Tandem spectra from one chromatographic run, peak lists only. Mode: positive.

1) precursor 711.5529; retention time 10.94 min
[
Mz = 95.086; rel_int = 0.03
Mz = 184.072; rel_int = 0.20
Mz = 185.074; rel_int = 0.06
Mz = 306.277; rel_int = 0.47
Mz = 313.272; rel_int = 0.05
Mz = 407.321; rel_int = 0.06
Mz = 409.336; rel_int = 0.04
Mz = 429.293; rel_int = 0.06
Mz = 431.314; rel_int = 0.04
Mz = 463.381; rel_int = 0.03
Mz = 549.487; rel_int = 0.04
Mz = 601.514; rel_int = 0.04
Mz = 623.500; rel_int = 0.08
Mz = 711.553; rel_int = 1.00
]

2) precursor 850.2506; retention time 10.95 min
[
Mz = 223.063; rel_int = 0.20
Mz = 225.041; rel_int = 0.09
Mz = 281.049; rel_int = 0.11
Mz = 285.007; rel_int = 0.11
Mz = 299.059; rel_int = 0.32
Mz = 355.069; rel_int = 1.00
Mz = 356.068; rel_int = 0.38
Mz = 357.069; rel_int = 0.15
Mz = 359.028; rel_int = 0.27
Mz = 360.031; rel_int = 0.10
Mz = 371.100; rel_int = 0.38
Mz = 372.099; rel_int = 0.14
Mz = 429.088; rel_int = 0.17
Mz = 445.121; rel_int = 0.11
]

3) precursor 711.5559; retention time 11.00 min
[
Mz = 184.073; rel_int = 0.09
Mz = 185.073; rel_int = 0.03
Mz = 263.230; rel_int = 0.03
Mz = 265.252; rel_int = 0.03
Mz = 306.279; rel_int = 0.20
Mz = 407.314; rel_int = 0.06
Mz = 409.327; rel_int = 0.08
Mz = 410.332; rel_int = 0.03
Mz = 429.297; rel_int = 0.04
Mz = 430.300; rel_int = 0.03
Mz = 431.311; rel_int = 0.05
Mz = 601.521; rel_int = 0.05
Mz = 623.499; rel_int = 0.05
Mz = 711.555; rel_int = 1.00
]

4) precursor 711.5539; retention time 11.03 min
[
Mz = 184.070; rel_int = 0.06
Mz = 306.277; rel_int = 0.14
Mz = 407.312; rel_int = 0.05
Mz = 408.321; rel_int = 0.03
Mz = 409.328; rel_int = 0.05
Mz = 410.334; rel_int = 0.03
Mz = 429.300; rel_int = 0.03
Mz = 430.299; rel_int = 0.02
Mz = 431.313; rel_int = 0.06
Mz = 601.515; rel_int = 0.06
Mz = 602.523; rel_int = 0.05
Mz = 623.505; rel_int = 0.05
Mz = 624.499; rel_int = 0.02
Mz = 711.555; rel_int = 1.00
]

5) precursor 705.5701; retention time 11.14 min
[
Mz = 125.000; rel_int = 0.02
Mz = 155.067; rel_int = 0.03
Mz = 184.072; rel_int = 1.00
Mz = 185.073; rel_int = 0.06
Mz = 407.317; rel_int = 0.04
Mz = 409.332; rel_int = 0.06
Mz = 449.326; rel_int = 0.03
Mz = 551.505; rel_int = 0.04
Mz = 561.524; rel_int = 0.11
Mz = 562.522; rel_int = 0.04
Mz = 573.485; rel_int = 0.03
Mz = 601.533; rel_int = 0.03
Mz = 703.545; rel_int = 0.03
Mz = 705.562; rel_int = 0.20
]

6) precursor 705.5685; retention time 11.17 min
[
Mz = 155.066; rel_int = 0.03
Mz = 184.072; rel_int = 1.00
Mz = 185.073; rel_int = 0.04
Mz = 355.287; rel_int = 0.04
Mz = 407.316; rel_int = 0.08
Mz = 409.330; rel_int = 0.07
Mz = 449.324; rel_int = 0.06
Mz = 551.509; rel_int = 0.05
Mz = 561.525; rel_int = 0.14
Mz = 562.526; rel_int = 0.08
Mz = 573.486; rel_int = 0.03
Mz = 601.525; rel_int = 0.03
Mz = 703.560; rel_int = 0.04
Mz = 705.565; rel_int = 0.43
]

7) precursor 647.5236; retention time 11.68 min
[
Mz = 252.268; rel_int = 0.09
Mz = 253.269; rel_int = 0.03
Mz = 264.267; rel_int = 1.00
Mz = 265.271; rel_int = 0.24
Mz = 282.278; rel_int = 0.22
Mz = 283.282; rel_int = 0.05
Mz = 369.303; rel_int = 0.07
Mz = 383.317; rel_int = 0.03
Mz = 537.488; rel_int = 0.05
Mz = 538.489; rel_int = 0.03
Mz = 612.605; rel_int = 0.03
Mz = 630.619; rel_int = 0.06
Mz = 631.620; rel_int = 0.05
Mz = 647.521; rel_int = 0.36
]

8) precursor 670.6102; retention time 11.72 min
[
Mz = 95.084; rel_int = 0.04
Mz = 311.292; rel_int = 0.04
Mz = 369.297; rel_int = 0.13
Mz = 370.311; rel_int = 0.05
Mz = 383.315; rel_int = 0.07
Mz = 391.279; rel_int = 0.05
Mz = 395.314; rel_int = 0.08
Mz = 409.334; rel_int = 0.16
Mz = 431.318; rel_int = 0.05
Mz = 563.502; rel_int = 0.17
Mz = 564.510; rel_int = 0.05
Mz = 575.503; rel_int = 0.04
Mz = 585.486; rel_int = 0.06
Mz = 670.615; rel_int = 1.00
]

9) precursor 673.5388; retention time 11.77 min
[
Mz = 369.299; rel_int = 0.02
Mz = 409.325; rel_int = 0.03
Mz = 563.498; rel_int = 0.03
Mz = 670.612; rel_int = 1.00
Mz = 671.616; rel_int = 0.59
Mz = 673.539; rel_int = 0.46
]

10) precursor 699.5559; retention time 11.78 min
[
Mz = 184.067; rel_int = 0.05
Mz = 395.319; rel_int = 0.09
Mz = 417.294; rel_int = 0.05
Mz = 589.535; rel_int = 0.06
Mz = 611.496; rel_int = 0.05
Mz = 697.553; rel_int = 0.06
Mz = 699.555; rel_int = 1.00
]

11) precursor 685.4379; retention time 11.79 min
[
Mz = 685.437; rel_int = 1.00
]

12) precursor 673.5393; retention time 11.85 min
[
Mz = 369.297; rel_int = 0.06
Mz = 391.280; rel_int = 0.06
Mz = 670.613; rel_int = 1.00
Mz = 671.616; rel_int = 0.54
Mz = 673.539; rel_int = 0.78
]

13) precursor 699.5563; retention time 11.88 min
[
Mz = 397.332; rel_int = 0.05
Mz = 407.315; rel_int = 0.05
Mz = 417.304; rel_int = 0.05
Mz = 589.522; rel_int = 0.06
Mz = 611.498; rel_int = 0.08
Mz = 644.596; rel_int = 0.06
Mz = 696.626; rel_int = 0.06
Mz = 699.555; rel_int = 1.00
]

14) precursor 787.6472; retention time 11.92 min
[
Mz = 120.966; rel_int = 0.23
Mz = 124.083; rel_int = 0.07
Mz = 164.006; rel_int = 0.49
Mz = 184.072; rel_int = 0.44
Mz = 185.077; rel_int = 0.10
Mz = 341.306; rel_int = 0.09
Mz = 627.534; rel_int = 0.30
Mz = 628.538; rel_int = 0.08
Mz = 649.518; rel_int = 0.85
Mz = 650.521; rel_int = 0.28
Mz = 747.496; rel_int = 0.31
Mz = 748.498; rel_int = 0.12
Mz = 785.628; rel_int = 0.92
Mz = 787.642; rel_int = 1.00
]

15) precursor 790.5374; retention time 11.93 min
[
Mz = 120.964; rel_int = 0.17
Mz = 164.007; rel_int = 0.51
Mz = 184.073; rel_int = 0.10
Mz = 341.303; rel_int = 0.10
Mz = 627.535; rel_int = 0.29
Mz = 628.541; rel_int = 0.14
Mz = 649.520; rel_int = 0.59
Mz = 650.522; rel_int = 0.29
Mz = 747.497; rel_int = 0.41
Mz = 748.496; rel_int = 0.14
Mz = 786.633; rel_int = 0.07
Mz = 787.644; rel_int = 1.00
Mz = 788.646; rel_int = 0.63
Mz = 790.538; rel_int = 0.58
]

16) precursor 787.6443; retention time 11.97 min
[
Mz = 120.965; rel_int = 0.09
Mz = 124.085; rel_int = 0.05
Mz = 164.008; rel_int = 0.22
Mz = 184.071; rel_int = 0.31
Mz = 185.075; rel_int = 0.08
Mz = 319.225; rel_int = 0.05
Mz = 341.309; rel_int = 0.08
Mz = 627.537; rel_int = 0.13
Mz = 649.518; rel_int = 0.42
Mz = 650.514; rel_int = 0.15
Mz = 747.495; rel_int = 0.25
Mz = 748.504; rel_int = 0.08
Mz = 785.626; rel_int = 0.49
Mz = 787.642; rel_int = 1.00
]

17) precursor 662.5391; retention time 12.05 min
[
Mz = 311.295; rel_int = 0.11
Mz = 383.319; rel_int = 0.19
Mz = 384.321; rel_int = 0.10
Mz = 405.299; rel_int = 0.10
Mz = 411.347; rel_int = 0.21
Mz = 433.330; rel_int = 0.16
Mz = 439.381; rel_int = 0.16
Mz = 467.410; rel_int = 0.36
Mz = 468.411; rel_int = 0.14
Mz = 489.393; rel_int = 0.12
Mz = 495.444; rel_int = 0.10
Mz = 523.473; rel_int = 0.09
Mz = 545.452; rel_int = 0.09
Mz = 662.542; rel_int = 1.00
]

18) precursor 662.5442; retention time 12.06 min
[
Mz = 155.143; rel_int = 0.19
Mz = 183.171; rel_int = 0.08
Mz = 383.316; rel_int = 0.28
Mz = 405.294; rel_int = 0.16
Mz = 406.300; rel_int = 0.10
Mz = 411.344; rel_int = 0.22
Mz = 433.329; rel_int = 0.08
Mz = 439.375; rel_int = 0.16
Mz = 440.387; rel_int = 0.12
Mz = 467.405; rel_int = 0.28
Mz = 489.391; rel_int = 0.24
Mz = 490.398; rel_int = 0.11
Mz = 495.439; rel_int = 0.10
Mz = 662.542; rel_int = 1.00
]

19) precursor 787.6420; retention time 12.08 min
[
Mz = 120.964; rel_int = 0.15
Mz = 164.007; rel_int = 0.26
Mz = 184.071; rel_int = 0.47
Mz = 185.073; rel_int = 0.07
Mz = 319.218; rel_int = 0.11
Mz = 341.307; rel_int = 0.07
Mz = 467.409; rel_int = 0.11
Mz = 627.535; rel_int = 0.17
Mz = 649.517; rel_int = 0.46
Mz = 650.521; rel_int = 0.17
Mz = 747.494; rel_int = 0.29
Mz = 748.494; rel_int = 0.09
Mz = 785.627; rel_int = 0.89
Mz = 787.644; rel_int = 1.00
]

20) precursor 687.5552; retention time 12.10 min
[
Mz = 383.326; rel_int = 0.10
Mz = 405.305; rel_int = 0.06
Mz = 487.378; rel_int = 0.05
Mz = 493.422; rel_int = 0.08
Mz = 616.494; rel_int = 0.06
Mz = 685.360; rel_int = 0.05
Mz = 685.436; rel_int = 0.91
Mz = 687.556; rel_int = 1.00
]

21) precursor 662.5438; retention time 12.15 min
[
Mz = 155.140; rel_int = 0.17
Mz = 211.204; rel_int = 0.07
Mz = 383.314; rel_int = 0.26
Mz = 384.316; rel_int = 0.06
Mz = 405.301; rel_int = 0.09
Mz = 411.348; rel_int = 0.10
Mz = 412.350; rel_int = 0.06
Mz = 433.323; rel_int = 0.06
Mz = 439.381; rel_int = 0.15
Mz = 467.409; rel_int = 0.20
Mz = 468.419; rel_int = 0.06
Mz = 489.395; rel_int = 0.13
Mz = 490.394; rel_int = 0.06
Mz = 662.543; rel_int = 1.00
]

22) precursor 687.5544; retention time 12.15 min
[
Mz = 155.142; rel_int = 0.04
Mz = 383.317; rel_int = 0.07
Mz = 384.320; rel_int = 0.03
Mz = 465.393; rel_int = 0.04
Mz = 467.401; rel_int = 0.03
Mz = 487.384; rel_int = 0.05
Mz = 493.425; rel_int = 0.07
Mz = 494.425; rel_int = 0.05
Mz = 515.400; rel_int = 0.05
Mz = 549.484; rel_int = 0.04
Mz = 685.439; rel_int = 0.32
Mz = 687.556; rel_int = 1.00
]

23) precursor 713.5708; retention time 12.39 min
[
Mz = 99.083; rel_int = 0.04
Mz = 306.279; rel_int = 0.07
Mz = 409.328; rel_int = 0.07
Mz = 577.519; rel_int = 0.20
Mz = 713.571; rel_int = 1.00
]

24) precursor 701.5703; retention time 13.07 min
[
Mz = 184.072; rel_int = 0.23
Mz = 397.337; rel_int = 0.07
Mz = 398.336; rel_int = 0.05
Mz = 419.313; rel_int = 0.06
Mz = 431.319; rel_int = 0.05
Mz = 437.362; rel_int = 0.05
Mz = 561.523; rel_int = 0.06
Mz = 601.508; rel_int = 0.04
Mz = 699.555; rel_int = 0.22
Mz = 701.568; rel_int = 1.00
]

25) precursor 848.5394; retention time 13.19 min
[
Mz = 86.095; rel_int = 0.06
Mz = 146.980; rel_int = 0.40
Mz = 184.072; rel_int = 0.06
Mz = 293.975; rel_int = 0.06
Mz = 478.330; rel_int = 0.13
Mz = 502.330; rel_int = 0.18
Mz = 575.505; rel_int = 0.13
Mz = 597.484; rel_int = 0.32
Mz = 598.486; rel_int = 0.12
Mz = 721.482; rel_int = 0.48
Mz = 722.479; rel_int = 0.16
Mz = 780.552; rel_int = 1.00
Mz = 781.556; rel_int = 0.51
Mz = 782.556; rel_int = 0.10
]

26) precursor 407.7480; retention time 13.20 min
[
Mz = 86.096; rel_int = 0.41
Mz = 124.998; rel_int = 0.48
Mz = 140.983; rel_int = 0.22
Mz = 142.998; rel_int = 0.28
Mz = 157.012; rel_int = 0.22
Mz = 163.013; rel_int = 0.91
Mz = 174.989; rel_int = 0.41
Mz = 181.022; rel_int = 0.24
Mz = 184.073; rel_int = 1.00
Mz = 185.009; rel_int = 0.26
Mz = 189.003; rel_int = 0.67
Mz = 199.000; rel_int = 0.21
Mz = 334.169; rel_int = 0.26
Mz = 335.163; rel_int = 0.21
]

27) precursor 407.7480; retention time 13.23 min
[
Mz = 86.096; rel_int = 0.48
Mz = 124.998; rel_int = 0.77
Mz = 140.983; rel_int = 0.21
Mz = 157.012; rel_int = 0.22
Mz = 163.014; rel_int = 0.91
Mz = 174.989; rel_int = 0.38
Mz = 181.024; rel_int = 0.21
Mz = 184.072; rel_int = 1.00
Mz = 189.004; rel_int = 0.53
Mz = 191.000; rel_int = 0.23
Mz = 198.999; rel_int = 0.20
Mz = 333.148; rel_int = 0.21
Mz = 334.167; rel_int = 0.41
Mz = 335.165; rel_int = 0.58
]

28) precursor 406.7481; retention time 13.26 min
[
Mz = 86.095; rel_int = 0.29
Mz = 124.998; rel_int = 0.50
Mz = 163.014; rel_int = 0.97
Mz = 174.988; rel_int = 0.16
Mz = 181.024; rel_int = 0.19
Mz = 184.071; rel_int = 0.42
Mz = 185.006; rel_int = 0.15
Mz = 331.138; rel_int = 0.15
Mz = 333.151; rel_int = 0.28
Mz = 334.165; rel_int = 0.20
Mz = 335.166; rel_int = 1.00
Mz = 336.170; rel_int = 0.27
Mz = 351.158; rel_int = 0.24
Mz = 353.175; rel_int = 0.20
]

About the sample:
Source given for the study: food metagenome
MS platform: maXis
This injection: extract: ethanol-water (19:1); food source: plant; method: C18 reverse phase UHPLC, maXis Impact HD, ESI positive, LC-MS/MS; material: stock cube classic Knorr
Data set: GFOP - Food - Italy - Italy plate1
MassIVE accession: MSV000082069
